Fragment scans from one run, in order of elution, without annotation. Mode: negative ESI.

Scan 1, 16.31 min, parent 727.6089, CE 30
Mz = [281.2494,279.2325,269.2494,295.2625,159.0115,247.8617]
I = [100,75,53,18,15,14]

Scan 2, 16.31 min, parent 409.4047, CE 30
Mz = [409.4051]
I = [100]

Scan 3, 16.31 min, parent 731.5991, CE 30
Mz = [269.2486,283.2641,731.5972,241.2173,140.0119,311.2959,480.3116]
I = [100,55,28,21,13,7,4]

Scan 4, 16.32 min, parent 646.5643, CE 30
Mz = [162.1938,111.0451,87.0089]
I = [100,95,83]

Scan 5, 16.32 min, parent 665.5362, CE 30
Mz = [130.9748,652.1834,286.5582,255.3939,298.0619,277.5246]
I = [100,100,90,89,89,88]

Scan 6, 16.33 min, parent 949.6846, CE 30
Mz = [949.6837,567.4854,281.2451,146.0563]
I = [100,3,3,3]

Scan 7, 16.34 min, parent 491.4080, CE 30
Mz = [409.4054,491.4086,59.0139,410.4083]
I = [100,25,11,5]

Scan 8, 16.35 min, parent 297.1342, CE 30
Mz = [297.2430,297.2799,297.2022]
I = [100,14,7]

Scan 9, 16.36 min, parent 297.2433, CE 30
Mz = [297.2433,297.2807,297.1758,297.2054]
I = [100,14,6,5]

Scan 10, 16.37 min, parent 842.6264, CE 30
Mz = [281.2485,728.5564,798.5992,282.2534]
I = [100,14,5,5]

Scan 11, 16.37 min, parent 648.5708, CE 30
Mz = [136.2823,554.0468,122.8978,83.1919,183.9030]
I = [100,98,96,94,85]

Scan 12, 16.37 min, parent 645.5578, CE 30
Mz = [157.7297,78.4345,150.1316,160.3604,294.4634]
I = [100,90,82,81,80]

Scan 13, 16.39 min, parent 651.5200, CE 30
Mz = [199.1523,212.7230]
I = [100,98]

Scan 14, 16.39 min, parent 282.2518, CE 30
Mz = [282.2513,73.5416,92.4038,101.1872,122.2740,131.3346,118.2126,118.8494,217.8887,103.5860]
I = [100,8,7,7,6,6,6,6,6,6]

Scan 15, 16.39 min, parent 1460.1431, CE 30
Mz = [281.2484,267.2327,742.5744,716.5602,478.3306,743.5770,466.3299,717.5661,282.2532,460.3238]
I = [100,85,43,37,9,9,9,6,5,4]

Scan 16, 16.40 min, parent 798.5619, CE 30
Mz = [267.2328,716.5614,281.2487,466.3284,268.2372,448.3229,717.5672]
I = [100,30,17,9,4,4,4]

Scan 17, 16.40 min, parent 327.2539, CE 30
Mz = [327.2572,59.0140,124.0439,99.0146]
I = [100,72,20,20]

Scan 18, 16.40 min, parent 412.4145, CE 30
Mz = [412.4120,59.0138,82.4999,51.5560,69.8346,307.7774,53.4235,52.8865,86.4513,84.7347,155.5639]
I = [100,46,26,23,22,21,20,20,20,19,18]

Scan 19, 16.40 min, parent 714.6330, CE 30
Mz = [267.2334,281.2493,464.3159,203.0250,144.8936]
I = [100,17,11,7,6]

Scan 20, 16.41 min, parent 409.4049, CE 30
Mz = [409.4053]
I = [100]

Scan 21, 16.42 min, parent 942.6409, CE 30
Mz = [141.0166,118.0612,603.8951]
I = [100,7,7]

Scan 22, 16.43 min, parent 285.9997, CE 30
Mz = [59.0139,201.9772,258.8727,63.0814]
I = [100,16,14,14]

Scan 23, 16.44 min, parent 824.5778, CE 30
Mz = [281.2486,742.5757,293.2491,478.3336,282.2521]
I = [100,31,10,9,4]

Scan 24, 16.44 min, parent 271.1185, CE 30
Mz = [271.1210,59.0139,183.1029,227.1301,213.1513,113.0615]
I = [100,47,34,25,24,21]

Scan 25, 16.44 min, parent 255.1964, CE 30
Mz = [255.1973,87.0090]
I = [100,6]

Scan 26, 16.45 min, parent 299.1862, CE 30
Mz = [59.0140,299.1897,217.0037,87.0088,255.2036,97.0648,143.0728,83.0504]
I = [100,96,68,44,35,33,32,32]

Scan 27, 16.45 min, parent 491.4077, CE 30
Mz = [409.4084,59.0138,57.0347,61.9882,99.0449,177.0901,136.9661]
I = [100,97,48,40,38,33,30]

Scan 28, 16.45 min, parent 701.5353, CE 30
Mz = [641.5907,164.0302,184.2046,148.9616,263.8950,360.3400,131.8288]
I = [100,16,16,15,14,13,13]

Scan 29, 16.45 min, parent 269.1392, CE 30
Mz = [72.9932,59.0140]
I = [100,78]

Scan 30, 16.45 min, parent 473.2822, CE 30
Mz = [473.2821,59.0138,87.0087,74.0007,121.9191]
I = [100,30,10,6,5]

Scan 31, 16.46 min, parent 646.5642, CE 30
Mz = [575.0674,90.3751,82.0518,243.2295,83.1293]
I = [100,91,88,84,81]

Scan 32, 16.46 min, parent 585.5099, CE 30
Mz = [155.5980,149.1450,81.8059,232.5090]
I = [100,98,89,89]

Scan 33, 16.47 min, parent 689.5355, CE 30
Mz = [343.6598,119.9862,475.4480,89.2128,97.2754,73.5214]
I = [100,71,70,70,70,61]

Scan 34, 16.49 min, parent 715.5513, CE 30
Mz = [267.2330,466.3295,448.3214]
I = [100,9,4]

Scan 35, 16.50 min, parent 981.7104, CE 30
Mz = [981.7114,109.0796,731.3065,219.1955,155.9087,133.1175]
I = [100,5,2,2,2,2]

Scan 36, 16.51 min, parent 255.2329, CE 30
Mz = [255.2325,87.0084]
I = [100,1]

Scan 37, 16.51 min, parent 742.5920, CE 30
Mz = [279.2329,281.2486,480.3456,280.2364,293.2485,462.3348,478.3309]
I = [100,44,9,7,5,4,4]

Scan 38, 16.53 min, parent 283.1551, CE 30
Mz = [229.0485]
I = [100]

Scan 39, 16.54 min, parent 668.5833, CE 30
Mz = [610.5719,368.3523,609.5649,380.3538,253.2170,611.5754,325.3110]
I = [100,12,10,10,8,8,6]

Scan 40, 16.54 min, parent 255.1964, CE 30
Mz = [255.2326,255.1978,255.2593,255.1623,255.1248]
I = [100,8,2,1,1]

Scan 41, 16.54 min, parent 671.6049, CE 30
Mz = [611.5773,368.3510,610.5706,369.3575,381.3567,253.2169,380.3510,575.5582,325.3080,609.5641,593.5688,254.2214]
I = [100,12,11,11,9,8,6,5,5,5,4,4]

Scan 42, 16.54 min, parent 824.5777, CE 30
Mz = [215.0928,279.2335,281.2500,742.5773,277.2172,171.1028,633.7128,429.2445,98.1341,148.0918,159.1771,208.0320]
I = [100,91,42,25,22,14,13,12,12,12,12,10]

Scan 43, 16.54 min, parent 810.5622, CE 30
Mz = [281.2487,282.2520,729.5636,465.3177,464.3145]
I = [100,65,30,7,6]

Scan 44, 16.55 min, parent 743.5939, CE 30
Mz = [279.2330,280.2364,281.2486,282.2522,481.3505,480.3454,293.2495]
I = [100,70,44,29,9,6,4]

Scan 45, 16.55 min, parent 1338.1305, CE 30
Mz = [281.2487,728.5599,464.3148,282.2517,729.5626]
I = [100,35,9,5,4]

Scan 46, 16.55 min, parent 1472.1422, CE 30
Mz = [281.2484,279.2332,728.5585,742.5762,282.2542,464.3213,281.2092]
I = [100,36,26,19,7,5,5]

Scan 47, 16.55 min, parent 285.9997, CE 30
Mz = [59.0138,181.0206,73.0658]
I = [100,22,21]

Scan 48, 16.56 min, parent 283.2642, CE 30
Mz = [283.2642,83.0502]
I = [100,1]

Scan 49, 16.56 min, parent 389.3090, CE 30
Mz = [59.0138,81.8732,139.2767,134.1264,50.3744,124.4528]
I = [100,5,5,5,5,5]

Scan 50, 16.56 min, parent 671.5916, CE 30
Mz = [611.5762,610.5726,369.3542,381.3579,368.3528,253.2175,380.3542,609.5642,612.5786,575.5624,325.3090,326.3148]
I = [100,13,10,9,7,6,6,6,6,5,5,4]

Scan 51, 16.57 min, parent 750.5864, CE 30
Mz = [141.0169,139.0074,246.7276,546.4232,726.2218,493.8996,425.7517]
I = [100,15,8,8,8,8,7]

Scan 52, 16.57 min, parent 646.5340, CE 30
Mz = [609.5660,586.5657,317.0611]
I = [100,35,31]

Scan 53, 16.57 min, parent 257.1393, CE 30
Mz = [257.1414,87.0090,57.0347,213.1144,62.0201]
I = [100,86,68,51,50]

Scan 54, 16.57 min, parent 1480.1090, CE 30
Mz = [281.2487,728.5604,464.3141,282.2528,446.3037]
I = [100,35,8,6,4]

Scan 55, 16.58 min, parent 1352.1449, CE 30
Mz = [281.2486,279.2343,742.5853,1302.8304,1339.5372,209.8324,150.1575]
I = [100,75,74,22,19,19,18]

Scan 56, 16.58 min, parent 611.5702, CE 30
Mz = [611.5741,369.3565,368.3483,563.5478,381.3574,253.2182,593.5668,67.9532,367.3411,380.3517,575.5590,325.3088,254.2211,366.3375]
I = [100,9,8,8,7,6,5,5,5,4,4,3,3,3]

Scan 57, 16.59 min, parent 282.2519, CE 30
Mz = [282.2518,50.0544,80.3301,121.1684,167.0716,111.4932,76.5592]
I = [100,10,9,9,8,8,7]

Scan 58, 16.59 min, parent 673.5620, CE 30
Mz = [224.9990,523.3108,234.8881,329.3576,79.8809]
I = [100,94,86,84,84]

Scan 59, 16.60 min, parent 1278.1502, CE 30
Mz = [608.5652,281.2487,185.0935,491.9817,237.2526]
I = [100,18,17,15,14]

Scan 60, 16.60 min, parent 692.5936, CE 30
Mz = [83.0248,404.2240,612.0561,112.9858,143.9474]
I = [100,15,14,14,11]

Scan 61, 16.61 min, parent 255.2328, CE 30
Mz = [255.2326,255.1979,255.2592,255.1610,255.1230,255.3034,255.2866]
I = [100,8,2,1,1,1,1]

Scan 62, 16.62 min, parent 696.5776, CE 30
Mz = [87.0087,88.0043,238.9102]
I = [100,15,12]

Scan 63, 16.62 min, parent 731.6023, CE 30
Mz = [282.2519,283.2549,281.2486,284.2578,466.3214,467.3244,121.0293,465.3166,448.3110]
I = [100,74,65,23,8,7,6,5,4]

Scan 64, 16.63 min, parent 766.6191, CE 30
Mz = [305.2487,478.3306,306.2518,157.0503,460.3204]
I = [100,11,8,5,4]

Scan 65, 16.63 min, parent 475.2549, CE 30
Mz = [59.0139,396.3380,178.9326,142.1879,177.0435,244.9749,122.9341,169.0872,97.0673,251.1688,96.0909]
I = [100,44,42,41,41,40,38,36,35,34,33]

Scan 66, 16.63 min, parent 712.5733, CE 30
Mz = [103.0038,103.0406,170.9556,194.9144,255.2124,488.4004,416.2962,253.3186,343.8004,93.9389]
I = [100,28,23,22,21,21,20,20,20,19]

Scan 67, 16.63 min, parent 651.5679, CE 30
Mz = [608.5622,461.6586,378.2700,323.3166,556.4705,542.0536,136.0585]
I = [100,37,35,35,34,32,31]

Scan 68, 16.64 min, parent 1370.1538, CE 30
Mz = [281.2487,728.5596,464.3145,282.2525,729.5636]
I = [100,38,9,6,5]

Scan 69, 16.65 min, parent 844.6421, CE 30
Mz = [771.6387,281.2489,168.0430]
I = [100,17,16]

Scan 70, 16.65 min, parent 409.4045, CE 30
Mz = [61.9882,138.1695,71.9728,310.8922]
I = [100,76,75,69]

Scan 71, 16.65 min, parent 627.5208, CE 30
Mz = [104.7324,258.4234,82.3003,81.3893,442.4510,99.7340,159.5712]
I = [100,97,96,89,88,87,82]

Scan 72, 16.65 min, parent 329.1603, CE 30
Mz = [59.0139,329.1624,221.5622,75.7336,281.6449,67.7162,138.9476,56.5605]
I = [100,75,25,24,23,23,22,22]

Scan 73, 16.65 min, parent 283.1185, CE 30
Mz = [57.0345]
I = [100]

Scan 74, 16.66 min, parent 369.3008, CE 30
Mz = [59.0139,106.6916,79.7094,207.5307,54.3696,62.0986,68.8071,179.6488,69.6227]
I = [100,56,46,46,43,43,42,40,40]

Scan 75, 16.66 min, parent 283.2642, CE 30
Mz = [283.2643,99.0451]
I = [100,1]

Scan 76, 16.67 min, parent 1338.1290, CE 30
Mz = [281.2486,728.5616,282.2526,729.5639,391.7330]
I = [100,29,24,12,7]

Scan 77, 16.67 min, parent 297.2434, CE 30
Mz = [297.2431,240.7936]
I = [100,5]

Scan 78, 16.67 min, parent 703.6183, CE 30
Mz = [643.5983,642.5939,641.5918,255.2331,356.3259,357.3288,256.2371,399.3661,644.5978,355.3273]
I = [100,23,12,12,8,6,5,5,5,4]

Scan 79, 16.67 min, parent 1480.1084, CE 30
Mz = [281.2486,282.2545,728.5625,729.5633,940.1830,1299.3577,307.8294,504.3965,229.7548]
I = [100,23,16,16,7,6,6,6,6]

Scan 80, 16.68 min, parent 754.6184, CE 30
Mz = [112.9855,281.2488]
I = [100,8]

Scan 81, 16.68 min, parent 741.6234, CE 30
Mz = [281.2490,279.2320,293.2501,100.0043,152.9959,181.8113,267.2350,169.0452,78.9586]
I = [100,48,30,21,15,11,11,10,9]

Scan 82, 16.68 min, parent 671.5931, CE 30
Mz = [611.5718,560.2189,119.8198,115.2308]
I = [100,52,47,46]

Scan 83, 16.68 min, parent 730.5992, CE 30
Mz = [282.2520,281.2487,283.2549,267.2332,465.3167,466.3221,89.0243,640.5881,88.0039,464.3139]
I = [100,93,44,10,8,7,6,6,4,4]

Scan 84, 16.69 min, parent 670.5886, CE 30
Mz = [611.5795,448.2102,243.9698,281.1713,414.1631,507.9246,369.8442]
I = [100,84,81,80,79,79,71]

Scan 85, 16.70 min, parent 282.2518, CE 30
Mz = [282.2523,98.9533,151.1400,234.9877]
I = [100,7,6,6]

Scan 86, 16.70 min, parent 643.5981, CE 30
Mz = [643.5981,357.3277,400.3700,356.3307,358.3317,412.3728,399.3658,310.3195,413.3745,401.3695,411.3688,241.2166,254.2188,321.7789]
I = [100,12,9,9,8,8,7,5,4,4,4,3,3,3]

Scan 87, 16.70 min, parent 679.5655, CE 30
Mz = [641.5911,155.7137,79.3908,650.8675,373.3416,401.5852,107.6636]
I = [100,13,12,12,12,11,11]

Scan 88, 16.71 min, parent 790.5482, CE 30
Mz = [148.9525,89.7010,303.3339,252.4357]
I = [100,5,4,4]

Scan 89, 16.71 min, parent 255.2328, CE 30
Mz = [255.2325,87.0087]
I = [100,1]

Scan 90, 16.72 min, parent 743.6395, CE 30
Mz = [281.2486,282.2520,140.0122,480.3464,279.2335,281.2084]
I = [100,10,6,6,5,4]

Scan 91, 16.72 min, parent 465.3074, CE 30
Mz = [59.0137,405.2863,324.6267,56.5635,53.1287,123.8648]
I = [100,27,17,15,15,15]

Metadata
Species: Caenorhabditis elegans
Mass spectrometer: Thermo Orbitrap ID-X Tribrid
Time: day 1 adult
Genotype: wild type
Method: negative mode lipidomics, C18
Material: whole worms (day 1 adults)
Medium: NGM plates with OP50, 51 mM NaCl
Sample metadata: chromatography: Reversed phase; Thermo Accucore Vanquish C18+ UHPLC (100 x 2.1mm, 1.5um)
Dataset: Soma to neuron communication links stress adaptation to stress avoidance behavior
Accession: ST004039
